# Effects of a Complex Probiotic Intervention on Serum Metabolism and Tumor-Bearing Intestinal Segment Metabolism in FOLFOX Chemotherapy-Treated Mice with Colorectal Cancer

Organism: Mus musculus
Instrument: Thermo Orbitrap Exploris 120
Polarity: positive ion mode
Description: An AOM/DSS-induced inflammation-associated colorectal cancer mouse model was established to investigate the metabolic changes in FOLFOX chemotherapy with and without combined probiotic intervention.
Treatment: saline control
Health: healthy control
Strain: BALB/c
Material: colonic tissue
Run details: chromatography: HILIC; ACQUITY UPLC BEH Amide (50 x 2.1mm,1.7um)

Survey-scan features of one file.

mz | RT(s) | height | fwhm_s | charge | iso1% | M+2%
298.101 | 236 | 4.1e5 | 3 | - | - | -
343.234 | 236 | 4.0e5 | 5 | - | - | -
341.182 | 236 | 3.8e5 | 10 | - | - | -
346.047 | 236 | 3.5e5 | 10 | - | - | -
218.077 | 236 | 3.3e5 | 3 | - | - | -
474.267 | 236 | 3.1e5 | 2 | - | - | -
377.215 | 236 | 3.0e5 | 4 | - | - | -
284.086 | 236 | 2.9e5 | 3 | - | - | -
140.118 | 236 | 2.7e5 | 49 | - | - | -
317.182 | 236 | 2.7e5 | 4 | - | - | -
341.973 | 236 | 2.4e5 | 4 | - | - | -
221.077 | 236 | 2.4e5 | 3 | - | - | -
403.230 | 236 | 2.3e5 | 3 | - | - | -
361.101 | 236 | 2.3e5 | 3 | - | - | -
381.213 | 236 | 2.2e5 | 7 | - | - | -
355.092 | 236 | 2.4e6 | 3 | 1 | 11 | -
423.043 | 236 | 1.7e6 | 3 | - | - | -
249.119 | 236 | 1.2e6 | 4 | - | - | -
377.074 | 236 | 7.9e5 | 3 | - | - | -
331.111 | 236 | 7.5e5 | 3 | - | - | -
417.209 | 236 | 6.7e5 | 3 | - | - | -
272.124 | 236 | 5.9e5 | 3 | - | - | -
290.207 | 236 | 5.5e5 | 4 | - | - | -
231.108 | 236 | 4.9e5 | 5 | - | - | -
309.129 | 236 | 4.5e5 | 4 | - | - | -
222.097 | 236 | 4.1e5 | 5 | - | - | -
288.065 | 236 | 3.9e5 | 6 | - | - | -
826.443 | 236 | 3.3e5 | 3 | 2 | 88 | -
244.140 | 236 | 3.0e5 | 4 | - | - | -
325.160 | 236 | 2.9e5 | 3 | - | - | -
344.052 | 236 | 2.6e5 | 8 | - | - | -
393.048 | 236 | 2.6e5 | 3 | - | - | -
312.192 | 236 | 2.6e5 | 4 | - | - | -
177.033 | 237 | 2.8e6 | 5 | 1 | 4 | 5
345.084 | 237 | 2.8e6 | 5 | 1 | 10 | 22
205.082 | 237 | 2.7e6 | 5 | - | - | -
349.100 | 237 | 1.0e6 | 4 | - | - | -
361.058 | 237 | 9.9e5 | 4 | 1 | 12 | 11
323.102 | 237 | 8.9e5 | 5 | - | - | -
300.155 | 237 | 7.2e5 | 5 | - | - | -
286.139 | 237 | 6.8e5 | 4 | - | - | -
447.220 | 237 | 5.4e5 | 2 | - | - | -
343.209 | 237 | 5.2e5 | 5 | - | - | -
228.027 | 237 | 5.1e5 | 4 | - | - | -
250.009 | 237 | 3.2e5 | 4 | - | - | -
210.133 | 237 | 3.1e5 | 6 | - | - | -
391.194 | 237 | 3.1e5 | 3 | - | - | -
188.055 | 237 | 2.9e5 | 4 | - | - | -
389.048 | 237 | 2.5e5 | 4 | - | - | -
204.098 | 237 | 2.2e5 | 3 | - | - | -
231.097 | 238 | 2.3e6 | 6 | 1 | 9 | -
303.177 | 238 | 2.0e6 | 3 | - | - | -
430.704 | 238 | 1.7e6 | 3 | 2 | 43 | -
262.176 | 238 | 8.3e5 | 3 | - | - | -
209.128 | 238 | 7.4e5 | 3 | - | - | -
203.150 | 238 | 5.6e5 | 16 | - | - | -
367.066 | 238 | 5.4e5 | 4 | - | - | -
1041.520 | 238 | 4.7e5 | 2 | 2 | 115 | -
302.135 | 238 | 4.3e5 | 4 | - | - | -
329.171 | 238 | 3.5e5 | 3 | - | - | -
191.102 | 238 | 3.5e5 | 3 | - | - | -
246.145 | 238 | 2.0e6 | 3 | - | - | -
165.051 | 238 | 1.0e6 | 46 | - | - | -
122.081 | 238 | 9.5e5 | 13 | - | - | -
110.071 | 238 | 7.4e5 | 13 | - | - | -
271.104 | 238 | 7.1e5 | 3 | - | - | -
157.083 | 238 | 6.9e5 | 13 | - | - | -
303.130 | 238 | 6.2e5 | 3 | - | - | -
140.002 | 238 | 5.1e5 | 44 | - | - | -
340.198 | 238 | 3.7e5 | 3 | - | - | -
537.143 | 238 | 3.6e5 | 3 | - | - | -
285.144 | 238 | 3.4e5 | 3 | - | - | -
411.224 | 238 | 2.4e5 | 6 | - | - | -
124.024 | 238 | 2.3e5 | 41 | - | - | -
343.186 | 238 | 2.2e5 | 3 | - | - | -
227.064 | 238 | 2.2e5 | 5 | - | - | -
229.118 | 239 | 2.9e6 | 4 | 1 | 10 | -
274.103 | 239 | 2.4e6 | 3 | 1 | 10 | -
317.193 | 239 | 8.7e5 | 3 | - | - | -
227.114 | 239 | 8.4e5 | 3 | - | - | -
280.139 | 239 | 8.4e5 | 5 | - | - | -
245.124 | 239 | 7.4e5 | 3 | - | - | -
367.198 | 239 | 6.8e5 | 7 | 1 | 20 | -
347.204 | 239 | 6.0e5 | 5 | - | - | -
302.171 | 239 | 5.2e5 | 3 | - | - | -
275.135 | 239 | 3.7e5 | 3 | - | - | -
338.145 | 239 | 3.2e5 | 17 | - | - | -
315.155 | 239 | 3.0e5 | 5 | - | - | -
591.276 | 239 | 2.9e5 | 3 | 2 | 53 | -
306.130 | 239 | 2.6e5 | 5 | - | - | -
244.093 | 239 | 2.6e5 | 3 | - | - | -
521.101 | 240 | 7.4e5 | 3 | 1 | 21 | -
144.982 | 240 | 1.3e6 | 49 | - | - | -
322.070 | 240 | 7.9e5 | 8 | - | - | -
146.980 | 240 | 6.6e5 | 49 | - | - | -
136.061 | 240 | 5.0e5 | 12 | - | - | -
565.138 | 241 | 2.2e6 | 3 | 1 | 23 | 10
262.888 | 241 | 1.1e6 | 4 | - | - | -
278.862 | 241 | 9.1e5 | 4 | - | - | -
293.098 | 241 | 8.3e5 | 3 | - | - | -
158.912 | 241 | 7.6e5 | 5 | - | - | -
398.811 | 241 | 3.1e5 | 3 | - | - | -
202.997 | 241 | 3.0e5 | 4 | - | - | -
294.836 | 241 | 2.5e5 | 3 | - | - | -
177.123 | 242 | 1.9e6 | 14 | 1 | 8 | -
235.092 | 242 | 1.9e6 | 4 | 1 | 8 | -
142.938 | 242 | 1.6e6 | 5 | - | - | -
412.113 | 242 | 9.7e5 | 3 | - | - | -
336.087 | 242 | 9.5e5 | 5 | - | - | -
128.070 | 242 | 7.2e5 | 47 | - | - | -
381.115 | 242 | 4.3e5 | 3 | - | - | -
298.101 | 242 | 3.0e5 | 3 | - | - | -
382.837 | 242 | 3.0e5 | 3 | - | - | -
191.066 | 242 | 2.9e5 | 3 | - | - | -
116.070 | 242 | 2.1e6 | 49 | - | - | -
262.103 | 242 | 1.3e6 | 3 | - | - | -
90.055 | 242 | 1.1e6 | 50 | - | - | -
231.134 | 242 | 7.9e5 | 3 | - | - | -
272.088 | 242 | 7.2e5 | 4 | - | - | -
332.156 | 242 | 6.7e5 | 4 | - | - | -
164.920 | 242 | 6.2e5 | 5 | - | - | -
346.172 | 242 | 4.5e5 | 5 | - | - | -
180.894 | 242 | 3.8e5 | 3 | - | - | -
132.066 | 242 | 2.8e5 | 19 | - | - | -
289.162 | 243 | 3.6e6 | 3 | 1 | 9 | -
246.156 | 243 | 1.9e6 | 5 | 1 | 7 | -
260.172 | 243 | 1.4e6 | 7 | - | - | -
285.119 | 243 | 1.1e6 | 9 | 1 | 11 | -
120.065 | 243 | 9.9e5 | 34 | - | - | -
280.092 | 243 | 6.7e5 | 13 | - | - | -
373.197 | 243 | 6.0e5 | 3 | - | - | -
464.123 | 243 | 5.5e5 | 3 | - | - | -
363.187 | 243 | 5.3e5 | 3 | - | - | -
275.135 | 243 | 4.6e5 | 3 | - | - | -
300.203 | 243 | 4.6e5 | 6 | - | - | -
271.103 | 243 | 4.4e5 | 6 | - | - | -
566.120 | 243 | 3.3e5 | 3 | - | - | -
418.205 | 243 | 3.1e5 | 2 | - | - | -
70.065 | 243 | 2.6e5 | 19 | - | - | -
397.165 | 243 | 2.4e5 | 6 | - | - | -
156.964 | 243 | 2.4e5 | 5 | - | - | -
302.171 | 243 | 2.3e5 | 10 | - | - | -
261.119 | 244 | 9.5e5 | 3 | - | - | -
404.168 | 244 | 9.0e5 | 3 | 1 | 14 | -
397.208 | 244 | 4.8e5 | 5 | - | - | -
411.745 | 244 | 4.7e5 | 5 | 2 | 44 | -
477.004 | 244 | 3.9e5 | 3 | - | - | -
203.103 | 244 | 3.7e5 | 5 | - | - | -
222.097 | 244 | 3.1e5 | 5 | - | - | -
488.235 | 244 | 3.0e5 | 3 | - | - | -
286.661 | 244 | 2.8e5 | 4 | - | - | -
221.113 | 244 | 2.6e5 | 5 | - | - | -
292.114 | 245 | 1.7e6 | 3 | - | - | -
379.038 | 245 | 1.6e6 | 3 | - | - | -
373.030 | 245 | 1.2e6 | 3 | - | - | -
395.012 | 245 | 8.3e5 | 3 | - | - | -
568.184 | 245 | 3.8e5 | 6 | - | - | -
329.157 | 245 | 3.6e5 | 3 | - | - | -
351.158 | 245 | 3.0e5 | 7 | - | - | -
359.204 | 245 | 2.5e5 | 10 | - | - | -
359.156 | 245 | 2.5e5 | 3 | - | - | -
170.092 | 245 | 1.1e6 | 24 | 1 | 9 | -
426.048 | 245 | 6.8e5 | 5 | 1 | 13 | -
370.052 | 245 | 6.8e5 | 6 | - | - | -
258.095 | 245 | 2.5e5 | 7 | - | - | -
664.116 | 245 | 2.2e5 | 3 | - | - | -
247.129 | 246 | 3.1e6 | 3 | 1 | 11 | -
336.140 | 246 | 4.1e5 | 5 | - | - | -
214.969 | 246 | 3.2e5 | 5 | - | - | -
358.122 | 246 | 2.7e5 | 5 | - | - | -
471.231 | 246 | 2.5e5 | 3 | - | - | -
324.059 | 247 | 2.7e6 | 5 | 1 | 10 | -
317.193 | 247 | 1.4e6 | 5 | 1 | 10 | -
405.198 | 247 | 1.1e6 | 3 | - | - | -
346.041 | 247 | 1.1e6 | 5 | 1 | 14 | -
492.241 | 247 | 1.0e6 | 3 | - | - | -
216.985 | 247 | 5.9e5 | 5 | - | - | -
341.095 | 247 | 5.9e5 | 3 | - | - | -
112.050 | 247 | 5.8e5 | 6 | - | - | -
250.645 | 247 | 5.6e5 | 3 | - | - | -
333.188 | 247 | 4.6e5 | 5 | - | - | -
416.225 | 247 | 4.1e5 | 5 | - | - | -
362.015 | 247 | 3.3e5 | 5 | - | - | -
232.959 | 247 | 2.9e5 | 5 | - | - | -
568.138 | 247 | 2.3e6 | 4 | 1 | 23 | 10
180.088 | 247 | 2.0e6 | 3 | - | - | -
343.197 | 247 | 6.9e5 | 3 | - | - | -
246.108 | 247 | 5.9e5 | 3 | - | - | -
550.128 | 247 | 5.4e5 | 4 | 1 | 24 | -
347.167 | 247 | 2.4e5 | 5 | - | - | -
275.160 | 248 | 3.1e6 | 7 | 1 | 15 | -
114.066 | 248 | 2.8e6 | 30 | 1 | 5 | -
218.150 | 248 | 2.3e6 | 5 | 1 | 9 | -
590.120 | 248 | 6.4e5 | 4 | 1 | 24 | -
248.160 | 248 | 4.2e5 | 14 | - | - | -
241.129 | 248 | 3.8e5 | 5 | - | - | -
233.113 | 248 | 3.5e5 | 4 | - | - | -
606.094 | 248 | 2.3e5 | 3 | - | - | -
315.080 | 249 | 1.3e6 | 3 | 1 | 12 | -
244.022 | 249 | 7.3e5 | 3 | - | - | -
266.004 | 249 | 4.2e5 | 3 | - | - | -
274.990 | 249 | 4.2e5 | 10 | - | - | -
364.065 | 249 | 3.7e5 | 7 | - | - | -
336.165 | 249 | 3.6e5 | 4 | - | - | -
375.199 | 249 | 3.5e5 | 3 | - | - | -
74.060 | 249 | 3.3e5 | 49 | - | - | -
290.964 | 249 | 2.6e5 | 10 | - | - | -
489.115 | 249 | 1.8e6 | 3 | - | - | -
262.151 | 249 | 1.4e6 | 6 | 1 | 8 | -
313.064 | 249 | 9.5e5 | 3 | - | - | -
290.146 | 249 | 8.8e5 | 4 | - | - | -
329.038 | 249 | 5.2e5 | 3 | - | - | -
291.082 | 249 | 5.1e5 | 3 | - | - | -
72.081 | 250 | 1.0e6 | 23 | - | - | -
110.071 | 250 | 9.0e5 | 24 | - | - | -
420.163 | 250 | 8.8e5 | 3 | - | - | -
174.135 | 250 | 7.5e5 | 6 | - | - | -
374.215 | 250 | 5.1e5 | 7 | 1 | 14 | -
147.113 | 250 | 4.8e5 | 24 | - | - | -
270.168 | 250 | 4.1e5 | 6 | 2 | 33 | -
182.058 | 250 | 3.4e5 | 4 | - | - | -
269.149 | 250 | 2.9e5 | 7 | - | - | -
404.226 | 250 | 2.6e5 | 12 | - | - | -
239.103 | 250 | 2.4e5 | 6 | - | - | -
143.081 | 250 | 2.3e5 | 27 | - | - | -
405.209 | 250 | 2.2e5 | 3 | - | - | -
232.140 | 251 | 3.3e6 | 8 | 1 | 8 | 23
345.071 | 251 | 2.4e6 | 5 | 1 | 11 | -
261.156 | 251 | 2.2e6 | 4 | 1 | 9 | -
377.053 | 251 | 1.7e6 | 3 | - | - | -
245.149 | 251 | 1.4e6 | 4 | - | - | -
89.107 | 251 | 8.4e5 | 22 | - | - | -
383.061 | 251 | 5.4e5 | 3 | - | - | -
204.086 | 251 | 4.8e5 | 5 | - | - | -
399.036 | 251 | 2.6e5 | 3 | - | - | -
447.068 | 251 | 6.1e5 | 3 | - | - | -
343.234 | 251 | 3.4e5 | 6 | - | - | -
654.096 | 251 | 2.5e5 | 3 | - | - | -
356.076 | 252 | 2.3e6 | 3 | - | - | -
188.176 | 252 | 1.3e6 | 24 | - | - | -
378.057 | 252 | 7.2e5 | 3 | - | - | -
357.225 | 252 | 2.4e5 | 9 | - | - | -
349.054 | 253 | 2.0e6 | 6 | 1 | 12 | -
371.036 | 253 | 9.6e5 | 6 | 1 | 11 | -
137.046 | 253 | 4.9e5 | 22 | - | - | -
390.210 | 253 | 3.1e5 | 8 | - | - | -
387.010 | 253 | 2.7e5 | 6 | - | - | -
308.102 | 253 | 2.7e6 | 3 | 1 | 9 | 4
275.171 | 253 | 7.3e5 | 4 | - | - | -
407.229 | 253 | 4.5e5 | 6 | 1 | 24 | -
343.209 | 253 | 4.5e5 | 11 | - | - | -
284.053 | 254 | 1.7e6 | 5 | 1 | 8 | -
324.045 | 254 | 9.9e5 | 6 | - | - | -
146.165 | 254 | 6.4e5 | 19 | - | - | -
302.064 | 254 | 6.0e5 | 5 | - | - | -
375.199 | 254 | 5.0e5 | 4 | - | - | -
340.019 | 254 | 2.7e5 | 6 | - | - | -
531.293 | 254 | 2.3e5 | 3 | 2 | 42 | -
289.162 | 255 | 1.0e6 | 5 | 1 | 10 | -
315.172 | 255 | 2.8e5 | 6 | - | - | -
362.203 | 255 | 2.7e5 | 5 | - | - | -
223.082 | 256 | 8.3e5 | 8 | 1 | 9 | -
374.156 | 256 | 5.7e5 | 3 | - | - | -
233.150 | 256 | 4.8e5 | 6 | - | - | -
397.256 | 256 | 4.1e5 | 6 | 1 | 22 | -
140.093 | 256 | 3.0e5 | 8 | - | - | -
653.112 | 256 | 3.0e5 | 3 | - | - | -
469.158 | 256 | 2.9e5 | 3 | - | - | -
245.077 | 256 | 2.3e5 | 3 | - | - | -
272.172 | 256 | 3.1e6 | 5 | 1 | 12 | -
114.066 | 256 | 2.7e6 | 19 | - | - | -
299.085 | 256 | 9.4e5 | 3 | - | - | -
376.194 | 256 | 4.1e5 | 4 | - | - | -
315.059 | 256 | 3.6e5 | 3 | - | - | -
484.117 | 256 | 3.6e5 | 3 | - | - | -
191.139 | 256 | 2.5e5 | 24 | - | - | -
428.037 | 257 | 1.6e6 | 4 | 1 | 12 | -
290.146 | 257 | 1.4e6 | 3 | - | - | -
314.121 | 257 | 1.1e6 | 6 | 1 | 8 | -
122.081 | 257 | 1.1e6 | 32 | - | - | -
157.080 | 257 | 1.0e6 | 24 | 1 | 9 | -
229.154 | 257 | 5.3e5 | 24 | - | - | -
450.019 | 257 | 4.6e5 | 4 | - | - | -
246.181 | 257 | 2.9e5 | 6 | - | - | -
262.140 | 257 | 2.7e5 | 5 | - | - | -
276.155 | 258 | 1.3e6 | 4 | 1 | 10 | -
255.134 | 258 | 8.6e5 | 6 | 1 | 13 | -
208.118 | 258 | 6.6e5 | 45 | - | - | -
340.081 | 258 | 5.7e5 | 4 | - | - | -
234.087 | 258 | 4.5e5 | 3 | - | - | -
263.087 | 258 | 4.5e5 | 6 | - | - | -
223.075 | 258 | 4.5e5 | 24 | - | - | -
324.059 | 258 | 1.1e6 | 5 | 1 | 8 | -
200.953 | 258 | 8.0e5 | 4 | - | - | -
216.927 | 258 | 3.9e5 | 4 | - | - | -
346.041 | 258 | 3.8e5 | 6 | - | - | -
247.140 | 258 | 3.6e5 | 6 | - | - | -
583.149 | 258 | 2.8e5 | 3 | - | - | -
219.134 | 258 | 2.8e5 | 10 | - | - | -
225.123 | 260 | 3.7e6 | 6 | 1 | 12 | -
431.236 | 260 | 1.5e6 | 4 | 1 | 19 | 4
204.134 | 260 | 6.2e5 | 7 | - | - | -
574.809 | 260 | 5.3e5 | 4 | 2 | 60 | -
219.005 | 260 | 4.9e5 | 5 | - | - | -
313.029 | 260 | 4.5e5 | 5 | - | - | -
273.037 | 260 | 2.3e5 | 5 | - | - | -
239.139 | 261 | 4.2e5 | 7 | 1 | 15 | -
329.193 | 261 | 1.2e6 | 6 | 1 | 14 | -
364.065 | 261 | 1.1e6 | 6 | 1 | 12 | -
386.047 | 261 | 3.0e5 | 6 | - | - | -
313.112 | 261 | 3.0e5 | 4 | - | - | -
249.144 | 261 | 2.4e5 | 6 | - | - | -
261.156 | 262 | 2.9e5 | 4 | - | - | -
612.128 | 262 | 2.6e5 | 3 | - | - | -
262.176 | 263 | 2.2e5 | 4 | - | - | -
449.077 | 263 | 4.4e5 | 4 | - | - | -
399.144 | 264 | 2.2e6 | 5 | 1 | 18 | 4
427.095 | 264 | 1.4e6 | 6 | 1 | 15 | 8
257.149 | 264 | 3.1e5 | 4 | - | - | -
690.597 | 264 | 2.5e5 | 3 | - | - | -
305.001 | 265 | 7.2e5 | 8 | - | - | -
205.118 | 265 | 5.4e5 | 5 | - | - | -
283.019 | 266 | 2.7e6 | 4 | 1 | 6 | -
261.037 | 266 | 1.0e6 | 5 | 1 | 6 | -
243.026 | 266 | 7.1e5 | 9 | - | - | -
278.063 | 266 | 6.4e5 | 5 | - | - | -
225.016 | 266 | 5.4e5 | 5 | - | - | -
298.993 | 266 | 5.2e5 | 4 | - | - | -
320.975 | 266 | 5.1e5 | 8 | - | - | -
521.067 | 266 | 4.3e5 | 3 | - | - | -
402.979 | 266 | 4.0e5 | 4 | - | - | -
543.049 | 266 | 3.5e5 | 3 | - | - | -
315.080 | 266 | 3.1e5 | 6 | - | - | -
456.163 | 266 | 2.6e5 | 5 | - | - | -
127.039 | 266 | 2.4e5 | 5 | - | - | -
207.005 | 266 | 2.3e5 | 5 | - | - | -
271.152 | 266 | 2.3e5 | 4 | - | - | -
170.057 | 266 | 1.1e6 | 8 | - | - | -
718.378 | 266 | 5.8e5 | 3 | 3 | 111 | -
142.948 | 266 | 4.0e5 | 7 | - | - | -
419.225 | 266 | 2.9e5 | 4 | - | - | -
158.922 | 266 | 2.5e5 | 6 | - | - | -
262.906 | 266 | 2.4e5 | 5 | - | - | -
266.160 | 267 | 6.8e5 | 5 | 1 | 11 | -
278.881 | 267 | 2.3e5 | 5 | - | - | -
584.133 | 268 | 2.3e6 | 2 | 1 | 23 | -
293.098 | 268 | 1.1e6 | 10 | 1 | 11 | -
235.071 | 268 | 9.8e5 | 5 | 1 | 12 | -
235.092 | 268 | 9.7e5 | 12 | - | - | -
424.038 | 268 | 3.8e5 | 7 | - | - | -
543.969 | 269 | 1.0e6 | 3 | 3 | 88 | -
402.056 | 269 | 8.8e5 | 7 | 1 | 9 | -
433.215 | 269 | 4.2e5 | 5 | 1 | 22 | -
156.042 | 269 | 3.0e5 | 6 | - | - | -
517.742 | 269 | 2.3e5 | 3 | - | - | -
244.165 | 270 | 3.4e5 | 6 | - | - | -
283.967 | 270 | 2.9e5 | 9 | - | - | -
201.964 | 270 | 2.3e5 | 9 | - | - | -
338.076 | 270 | 2.6e6 | 4 | 1 | 10 | 3
389.132 | 270 | 6.5e5 | 5 | 1 | 14 | -
179.982 | 270 | 4.2e5 | 7 | - | - | -
375.098 | 270 | 3.9e5 | 5 | - | - | -
302.164 | 270 | 3.7e5 | 3 | - | - | -
387.088 | 270 | 3.7e5 | 9 | 1 | 15 | -
543.075 | 270 | 3.4e5 | 5 | - | - | -
327.009 | 270 | 2.7e5 | 7 | - | - | -
187.144 | 270 | 2.7e5 | 6 | - | - | -
164.008 | 271 | 1.7e6 | 7 | - | - | -
424.064 | 271 | 1.3e6 | 5 | 1 | 7 | -
446.046 | 271 | 5.1e5 | 5 | - | - | -
220.003 | 271 | 4.7e5 | 7 | - | - | -
304.161 | 271 | 3.9e5 | 5 | - | - | -
565.084 | 271 | 3.0e5 | 4 | - | - | -
305.027 | 272 | 1.6e6 | 7 | 1 | 6 | -
605.309 | 272 | 1.0e6 | 4 | 2 | 67 | -
185.990 | 272 | 3.3e5 | 8 | - | - | -
299.970 | 272 | 3.2e5 | 7 | - | - | -
422.978 | 272 | 2.7e5 | 6 | - | - | -
1018.833 | 272 | 2.5e5 | 5 | - | - | -
392.113 | 272 | 4.5e5 | 7 | - | - | -
1019.262 | 272 | 4.3e5 | 3 | - | - | -
1018.975 | 272 | 3.5e5 | 5 | - | - | -
1019.119 | 272 | 3.0e5 | 3 | - | - | -
582.164 | 273 | 5.1e5 | 3 | - | - | -
840.913 | 273 | 3.9e5 | 3 | 2 | 93 | -
388.160 | 273 | 3.7e5 | 10 | - | - | -
374.103 | 273 | 2.8e5 | 6 | - | - | -
150.058 | 273 | 2.7e5 | 49 | - | - | -
472.608 | 273 | 2.6e5 | 3 | 3 | 80 | -
464.081 | 273 | 2.3e5 | 3 | - | - | -
350.066 | 274 | 3.8e6 | 6 | 1 | 10 | -
635.141 | 274 | 9.5e5 | 4 | 1 | 27 | -
368.077 | 274 | 6.5e5 | 6 | 1 | 14 | -
754.178 | 274 | 6.5e5 | 3 | 1 | 30 | -
174.112 | 274 | 4.2e5 | 9 | - | - | -
307.083 | 274 | 3.9e5 | 3 | - | - | -
389.105 | 274 | 3.6e5 | 11 | - | - | -
669.078 | 274 | 3.2e5 | 4 | - | - | -
173.128 | 274 | 2.9e5 | 6 | - | - | -
651.114 | 274 | 2.6e5 | 4 | - | - | -
